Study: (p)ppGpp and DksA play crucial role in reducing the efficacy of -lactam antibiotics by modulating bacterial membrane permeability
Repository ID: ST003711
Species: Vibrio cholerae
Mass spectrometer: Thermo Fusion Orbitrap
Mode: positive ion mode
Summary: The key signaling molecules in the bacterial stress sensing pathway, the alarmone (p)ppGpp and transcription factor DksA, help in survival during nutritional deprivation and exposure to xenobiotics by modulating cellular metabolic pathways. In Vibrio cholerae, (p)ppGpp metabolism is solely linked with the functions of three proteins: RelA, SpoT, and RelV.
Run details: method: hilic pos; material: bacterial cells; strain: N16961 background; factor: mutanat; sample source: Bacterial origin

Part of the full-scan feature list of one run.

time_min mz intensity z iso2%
3.88 183.0626 1.6e4 - -
3.88 861.5700 1.6e4 - -
3.88 460.2769 8.3e3 - -
3.88 153.0408 7.8e3 - -
3.88 248.0181 7.7e3 - -
3.88 457.2481 6.9e3 - -
3.88 769.8636 5.9e3 - -
3.88 100.1122 5.7e3 - -
3.88 154.0836 5.7e3 - -
3.88 269.1075 5.6e3 - -
3.88 192.1747 4.6e3 - -
3.88 334.1121 4.4e3 - -
3.91 290.1711 1.5e4 - -
3.91 155.0676 1.0e4 - -
3.91 191.0096 7.6e3 - -
3.91 411.8104 7.2e3 - -
3.91 664.4574 6.9e3 - -
3.91 397.8337 6.5e3 - -
3.91 90.0551 5.8e3 - -
3.91 783.8436 5.4e3 - -
3.91 184.0465 5.0e3 - -
3.91 221.1384 4.7e3 - -
3.91 398.1434 4.3e3 - -
3.94 306.0599 3.7e4 1 -
3.94 367.2381 2.6e4 - -
3.94 353.2224 2.6e4 - -
3.94 490.2649 1.6e4 - -
3.94 805.7342 1.4e4 - -
3.94 826.6638 1.2e4 - -
3.94 485.2577 1.2e4 - -
3.94 256.2635 7.3e3 - -
3.94 381.2174 6.5e3 - -
3.94 804.7733 6.2e3 - -
3.94 825.6277 5.7e3 - -
3.94 156.0516 5.6e3 - -
3.94 783.7689 5.0e3 - -
3.94 322.1802 5.0e3 - -
3.94 112.0758 4.8e3 - -
3.94 185.1285 4.4e3 - -
3.94 823.8032 4.3e3 - -
3.96 268.1041 3.9e4 - -
3.96 821.7084 1.9e4 - -
3.96 274.1762 1.4e4 - -
3.96 228.2322 1.2e4 - -
3.96 847.5931 1.1e4 - -
3.96 391.2844 1.0e4 - -
3.96 502.2437 8.9e3 - -
3.96 868.5226 8.9e3 - -
3.96 564.3380 8.7e3 - -
3.96 776.8164 8.2e3 - -
3.96 850.5513 7.5e3 - -
3.96 170.0965 7.0e3 - -
3.96 829.6222 6.7e3 - -
3.96 807.7314 6.6e3 - -
3.96 429.2709 6.4e3 - -
3.96 480.2805 6.2e3 - -
3.96 787.7632 5.4e3 - -
3.96 484.2171 4.5e3 - -
3.96 274.2458 4.3e3 - -
3.99 657.3930 2.7e4 1 -
3.99 792.7905 1.7e4 - -
3.99 813.7197 1.4e4 - -
3.99 83.0605 1.2e4 - -
3.99 784.8049 1.1e4 - -
3.99 823.7054 1.0e4 - -
3.99 354.2851 9.8e3 - -
3.99 174.1277 8.5e3 - -
3.99 785.7659 7.5e3 - -
3.99 804.6983 5.9e3 - -
3.99 314.2075 5.6e3 - -
3.99 867.4864 5.6e3 - -
3.99 116.0166 5.1e3 - -
4.02 322.2953 2.9e4 - -
4.02 446.2611 2.8e4 - -
4.02 824.6665 2.0e4 - -
4.02 799.7428 2.0e4 - -
4.02 235.1540 1.9e4 - -
4.02 173.1285 1.8e4 - -
4.02 887.4549 9.5e3 - -
4.02 862.5310 9.1e3 - -
4.02 505.1836 8.2e3 - -
4.02 901.4313 8.2e3 - -
4.02 203.0811 7.8e3 - -
4.02 764.3492 4.8e3 - -
4.02 482.5588 4.6e3 - -
4.02 578.3175 4.3e3 - -
4.05 291.2166 3.6e4 1 -
4.05 815.7168 2.7e4 - -
4.05 864.5284 1.5e4 - -
4.05 188.8252 1.4e4 - -
4.05 857.5756 1.4e4 - -
4.05 286.1221 1.1e4 - -
4.05 889.4519 7.8e3 - -
4.05 797.7457 7.6e3 - -
4.05 262.1802 6.2e3 - -
4.05 187.1264 6.2e3 - -
4.05 251.1059 5.8e3 - -
4.05 136.1050 5.5e3 - -
4.05 846.5571 5.5e3 - -
4.05 520.2760 5.3e3 - -
4.05 172.8514 4.8e3 - -
4.05 844.7333 4.6e3 - -
4.08 473.2648 6.4e4 - -
4.08 415.2117 6.0e4 - -
4.08 453.1676 5.4e4 - -
4.08 376.2595 4.7e4 - -
4.08 114.8939 3.4e4 - -
4.08 836.6464 2.2e4 - -
4.08 536.1655 1.6e4 - -
4.08 842.6379 1.5e4 - -
4.08 827.6249 8.3e3 - -
4.08 448.2543 7.2e3 - -
4.08 690.5069 6.1e3 - -
4.08 849.5903 6.0e3 - -
4.08 178.0355 5.9e3 - -
4.08 482.4052 5.0e3 - -
4.08 832.6533 5.0e3 - -
4.08 392.2280 4.7e3 - -
4.11 308.2432 2.6e4 - -
4.11 681.4838 1.5e4 - -
4.11 845.5960 1.5e4 - -
4.11 865.5644 7.5e3 - -
4.11 806.6954 7.4e3 - -
4.11 413.2171 7.0e3 - -
4.11 905.4259 6.9e3 - -
4.11 828.6606 6.7e3 - -
4.11 848.5542 6.7e3 - -
4.11 394.3469 6.2e3 - -
4.11 427.3784 5.5e3 - -
4.11 252.1707 5.0e3 - -
4.11 356.3525 4.8e3 - -
4.11 389.0950 4.6e3 - -
4.11 846.6324 4.5e3 - -
4.11 222.7960 4.5e3 - -
4.14 121.0860 4.2e4 - -
4.14 817.7141 3.2e4 - -
4.14 819.7113 2.9e4 - -
4.14 838.6435 2.4e4 - -
4.14 840.6406 2.3e4 - -
4.14 822.6694 2.2e4 - -
4.14 186.8283 2.0e4 - -
4.14 803.7372 1.8e4 - -
4.14 843.5988 1.6e4 - -
4.14 210.1700 1.6e4 - -
4.14 820.6723 1.6e4 - -
4.14 802.7760 1.6e4 - -
4.14 446.2386 1.6e4 - -
4.14 841.6016 1.3e4 - -
4.14 880.5022 1.2e4 - -
4.14 334.1974 1.1e4 - -
4.14 885.4578 1.1e4 - -
4.14 206.0668 1.1e4 - -
4.14 277.2650 9.9e3 - -
4.14 844.6349 9.8e3 - -
4.14 338.0936 9.4e3 - -
4.14 304.7428 7.4e3 - -
4.14 109.0761 6.6e3 - -
4.14 839.6044 6.4e3 - -
4.14 284.2948 6.3e3 - -
4.14 137.1325 6.0e3 - -
4.14 808.6926 6.0e3 - -
4.14 289.2375 5.6e3 - -
4.14 205.0859 5.5e3 - -
4.14 444.4050 5.2e3 - -
4.14 892.4102 5.2e3 - -
4.17 112.0507 6.1e4 - -
4.17 138.0663 4.4e4 - -
4.17 171.1492 4.0e4 1 -
4.17 263.1390 2.7e4 - -
4.17 345.2133 1.9e4 - -
4.17 305.2687 1.9e4 - -
4.17 780.8107 1.9e4 - -
4.17 157.1224 1.5e4 - -
4.17 863.5672 1.3e4 - -
4.17 882.4995 1.2e4 - -
4.17 136.0216 1.2e4 - -
4.17 82.0527 1.1e4 - -
4.17 213.8472 1.1e4 - -
4.17 217.1547 1.1e4 - -
4.17 834.6494 1.0e4 - -
4.17 884.4966 8.8e3 - -
4.17 818.6750 8.5e3 - -
4.17 556.2752 8.1e3 - -
4.17 908.3839 8.0e3 - -
4.17 903.4287 7.6e3 - -
4.17 871.4808 6.9e3 - -
4.17 929.3134 6.2e3 - -
4.17 870.5197 5.8e3 - -
4.17 383.1692 5.8e3 - -
4.17 810.6897 5.6e3 - -
4.17 538.1627 5.3e3 - -
4.17 153.1022 5.3e3 - -
4.17 910.3811 5.2e3 - -
4.17 876.5079 4.9e3 - -
4.17 931.3108 4.6e3 - -
4.17 888.4148 4.5e3 - -
4.17 267.1720 4.5e3 - -
4.20 202.1438 1.6e4 - -
4.20 684.2031 9.4e3 - -
4.20 534.2911 8.7e3 - -
